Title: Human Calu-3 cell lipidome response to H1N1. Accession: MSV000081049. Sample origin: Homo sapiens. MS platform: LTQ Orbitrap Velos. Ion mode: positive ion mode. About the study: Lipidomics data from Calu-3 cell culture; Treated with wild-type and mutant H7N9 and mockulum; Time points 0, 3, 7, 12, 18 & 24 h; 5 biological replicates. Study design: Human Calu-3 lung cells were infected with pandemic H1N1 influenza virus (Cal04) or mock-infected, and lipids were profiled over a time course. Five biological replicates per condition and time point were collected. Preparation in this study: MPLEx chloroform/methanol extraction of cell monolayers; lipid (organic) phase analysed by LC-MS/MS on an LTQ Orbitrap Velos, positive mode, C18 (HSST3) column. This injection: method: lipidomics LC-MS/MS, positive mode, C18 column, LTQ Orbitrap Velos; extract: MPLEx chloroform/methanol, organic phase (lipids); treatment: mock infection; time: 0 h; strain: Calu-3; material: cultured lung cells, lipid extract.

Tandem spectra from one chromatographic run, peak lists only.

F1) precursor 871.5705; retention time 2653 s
611.636:999 283.018:359 505.199:186 589.468:170 853.620:109 629.718:81 779.368:63 609.661:59 813.806:49 485.286:46

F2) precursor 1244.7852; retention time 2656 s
1050.659:999 879.816:786 1224.344:665 980.425:631 1186.735:596 769.737:492 1226.828:410 883.500:409 828.707:396 1200.461:381

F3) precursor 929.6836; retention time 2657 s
483.411:999 469.370:782 665.393:259 911.580:201 687.536:147 912.650:120 666.503:109 767.489:101 844.603:87 870.806:72

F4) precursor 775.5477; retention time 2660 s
775.548:999 184.003:705 757.535:260 185.141:137 715.508:89 739.702:75 746.409:72 407.150:65 591.275:57 437.061:48

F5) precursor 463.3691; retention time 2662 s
149.023:999 150.027:697 151.029:196 224.977:108 91.860:102 403.402:91 387.013:88 198.996:84 235.100:82 227.134:78

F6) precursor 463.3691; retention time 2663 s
445.314:999 446.321:880 309.223:713 323.233:701 141.140:677 305.210:640 290.261:629 308.262:629 142.160:625 291.191:541

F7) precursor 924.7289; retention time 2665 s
906.579:999 907.553:806 664.703:452 663.481:424 682.734:423 661.623:384 780.582:343 478.473:285 568.272:272 781.339:254

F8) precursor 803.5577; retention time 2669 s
744.410:999 785.481:699 340.348:696 676.001:661 522.277:421 620.625:360 593.304:346 479.244:318 447.380:275 371.164:263

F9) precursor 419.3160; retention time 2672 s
401.253:999 363.244:881 293.098:316 334.071:279 263.176:253 275.019:212 320.967:189 391.342:189 261.223:150 317.393:132

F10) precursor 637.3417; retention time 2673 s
431.156:999 375.114:434 367.198:117 581.292:49 385.227:47 311.126:42 417.194:41 353.156:39 337.175:37 281.178:32

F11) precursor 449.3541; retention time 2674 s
290.128:999 291.112:973 141.041:444 289.066:438 142.027:412 309.243:189 308.197:141 431.350:127 143.171:99 148.998:66

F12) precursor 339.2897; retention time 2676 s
339.293:999 265.250:721 247.198:407 149.096:158 135.052:139 121.121:95 97.006:73 137.143:62 195.095:57 151.125:49

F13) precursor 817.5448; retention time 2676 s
184.073:999 219.174:589 185.077:102 106.886:49 515.345:47 152.912:44 244.265:43 212.016:41 425.299:41 632.745:40

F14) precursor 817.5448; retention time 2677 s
758.553:999 759.557:686 535.563:559 502.857:547 799.673:358 688.566:351 735.476:337 521.665:337 449.504:303 495.468:291

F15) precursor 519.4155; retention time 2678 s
501.541:999 502.411:329 463.247:216 425.308:211 503.271:201 274.202:188 504.197:183 459.380:147 511.318:140 455.199:118

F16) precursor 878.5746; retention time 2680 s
819.725:999 791.594:674 554.528:404 860.578:378 679.464:301 660.344:261 861.748:213 479.179:202 726.473:192 818.913:175

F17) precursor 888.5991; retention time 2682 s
888.596:999 628.570:461 801.659:274 726.677:211 870.513:211 871.378:171 856.526:96 627.517:84 633.819:66 634.543:66

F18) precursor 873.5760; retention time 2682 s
184.073:999 264.268:236 283.020:172 613.550:157 222.014:138 265.271:121 284.026:99 695.361:82 285.026:81 120.966:76

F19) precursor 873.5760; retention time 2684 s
613.630:999 855.043:680 688.664:546 856.705:444 611.575:431 856.074:421 282.948:341 813.701:339 612.722:323 184.081:197

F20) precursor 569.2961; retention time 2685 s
457.169:999 401.107:193 513.232:135

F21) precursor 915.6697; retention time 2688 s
286.954:999 469.408:106 897.700:86 651.572:83 898.701:40

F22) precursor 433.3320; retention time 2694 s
98.984:999 210.950:349 208.953:221 320.918:52 322.916:45 149.023:36

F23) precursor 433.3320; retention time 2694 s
320.887:999 322.929:889 210.948:300 415.455:204 127.141:152 318.884:134 275.105:132 289.177:118 141.002:88 377.204:72

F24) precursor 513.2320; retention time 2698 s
457.169:999 401.107:614 345.044:122

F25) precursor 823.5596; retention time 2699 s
184.073:999 339.289:724 222.013:669 365.305:551 120.966:533 485.263:425 459.249:380 386.167:188 305.980:170 605.340:147

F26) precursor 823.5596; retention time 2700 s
459.246:999 485.378:854 605.435:460 805.479:355 767.681:297 725.769:205 222.046:158 604.403:157 586.494:143 764.687:120

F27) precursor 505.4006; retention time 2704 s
487.506:999 488.360:741 447.438:351 333.288:307 423.520:262 445.339:250 461.060:223 468.460:197 309.354:189 367.403:171

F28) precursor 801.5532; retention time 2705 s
184.064:999 783.685:733 784.436:256 489.303:241 219.143:218 742.612:176 544.317:156 764.998:154 463.438:126 701.853:105

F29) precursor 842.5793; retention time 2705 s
824.643:999 744.591:365 783.481:362 264.216:255 600.217:240 322.071:233 768.617:232 653.483:229 445.406:208 494.175:202

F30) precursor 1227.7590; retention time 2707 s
1118.498:999 1211.333:773 633.440:563 1172.982:487 1208.720:486 782.465:454 1210.152:443 1047.573:408 1049.450:397 1126.231:396

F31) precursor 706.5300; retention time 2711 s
184.006:999 184.983:301 185.985:108 688.434:36

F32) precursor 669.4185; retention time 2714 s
624.464:999 373.262:856 512.261:592 652.495:584 483.357:462 250.286:458 613.289:454 330.945:397 596.816:377 284.332:373

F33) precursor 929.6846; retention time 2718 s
483.392:999 469.340:944 911.475:648 913.447:313 872.620:212 842.850:146 753.552:142 899.033:139 335.189:135 856.130:124

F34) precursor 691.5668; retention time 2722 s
184.073:999 185.077:272 186.077:121

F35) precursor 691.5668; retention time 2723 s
184.115:999 673.640:213 185.078:198 186.098:143 674.740:70 630.387:45 632.499:43 686.535:42 682.856:40 675.485:39

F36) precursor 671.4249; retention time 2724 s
612.380:999 653.901:652 184.093:281 613.398:240 573.548:169 657.435:148 649.451:130 554.152:123 393.435:110 537.367:105

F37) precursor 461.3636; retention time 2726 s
289.077:999 303.115:861 141.083:512 155.109:392 307.141:318 321.186:295 99.101:236 85.088:171 83.113:53 149.045:49

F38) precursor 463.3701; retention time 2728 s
149.023:999 150.027:610 151.028:205 136.973:129 149.174:75 326.701:63 431.350:62 345.348:58 365.869:57 353.296:53

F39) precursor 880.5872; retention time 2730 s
286.990:999 184.073:393 305.002:65 463.222:51 625.273:38 499.220:33 437.202:32 538.527:31

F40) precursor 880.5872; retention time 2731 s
286.947:999 556.590:165 821.844:134 625.401:94 862.698:90 863.707:48 304.951:48 637.877:43 463.353:43 184.000:41

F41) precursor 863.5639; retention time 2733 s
845.516:999 603.546:605 581.505:377 285.992:345 283.960:326 841.006:304 498.946:276 846.630:254 520.825:203 282.971:199

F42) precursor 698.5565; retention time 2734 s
499.240:999 262.253:676 184.073:364 443.178:218 431.086:198 264.269:121 555.296:106 280.261:85 191.143:71 458.939:58

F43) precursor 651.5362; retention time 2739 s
341.301:999 651.544:659 367.284:165 199.110:132 267.329:129 171.088:128 528.528:94 253.247:84 159.105:82 169.059:81

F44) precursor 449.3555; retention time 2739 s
431.426:999 290.262:711 291.139:646 393.289:271 335.244:249 432.119:223 396.865:204 148.878:179 142.136:163 162.964:124

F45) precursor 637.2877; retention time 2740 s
637.287:999 449.131:686 99.026:223 147.117:184 393.068:91 260.974:81 197.003:54 369.165:49 184.073:41 311.086:34

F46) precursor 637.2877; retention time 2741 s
450.125:999 449.192:937 581.288:600 369.273:224 582.194:164 526.345:134 370.222:128 525.252:126 394.020:93 313.209:93

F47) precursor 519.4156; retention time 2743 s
501.576:999 510.444:188 372.239:182 504.220:148 401.467:106 483.547:100 263.206:99 257.145:91 370.263:91 297.236:88

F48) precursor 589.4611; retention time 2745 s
313.305:999 339.295:349 570.723:303 529.674:254 341.314:241 553.297:209 233.239:189 327.354:183 515.490:179 137.041:169

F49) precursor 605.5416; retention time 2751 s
266.228:999 265.230:686 322.396:395 531.600:284 267.284:277 321.285:254 323.335:166 247.185:163 248.240:142 549.400:100

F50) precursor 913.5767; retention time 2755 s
653.565:999 895.515:110 651.622:82 652.719:71 371.328:66 896.836:50 342.375:32 603.428:31

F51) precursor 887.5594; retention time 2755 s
283.019:999 284.022:279 605.540:218 285.023:205 604.537:62 184.073:62 627.523:47 603.534:42 265.008:33

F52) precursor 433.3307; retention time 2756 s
98.984:999 210.950:310 208.953:234 320.919:61 322.916:49 212.947:45 149.023:37

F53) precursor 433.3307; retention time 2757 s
320.919:999 322.888:751 415.404:193 210.850:185 377.208:108 127.094:105 275.143:100 411.469:97 318.940:84 289.224:83

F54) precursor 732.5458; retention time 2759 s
184.000:999 185.037:140 186.061:101 715.500:82 673.682:59 714.505:55 703.288:41 463.323:39 674.689:39 690.267:36

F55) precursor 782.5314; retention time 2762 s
782.525:999 723.616:326 583.653:321 764.757:204 755.521:135 750.430:95 641.782:94 467.459:71 681.443:64 765.845:58

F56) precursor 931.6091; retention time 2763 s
286.929:999 931.616:511 913.365:233 485.396:180 470.408:156 914.417:136 484.448:106 831.236:102 483.395:97 469.419:88

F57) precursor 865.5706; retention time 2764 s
847.778:999 832.769:204 850.634:201 328.162:199 765.321:193 603.288:159 691.548:148 540.623:146 808.679:144 310.953:138

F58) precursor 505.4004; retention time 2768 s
487.430:999 488.559:509 447.282:310 471.422:278 363.348:260 431.663:245 448.498:219 377.171:209 445.245:207 277.208:191

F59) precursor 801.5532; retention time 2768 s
184.048:999 784.458:861 783.461:580 219.065:440 629.800:335 745.640:314 741.471:296 705.544:221 669.568:198 506.520:194

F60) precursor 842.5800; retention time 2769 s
184.072:999 659.473:798 309.336:465 783.457:431 824.490:370 684.547:351 698.554:342 744.516:322 720.484:312 281.294:304
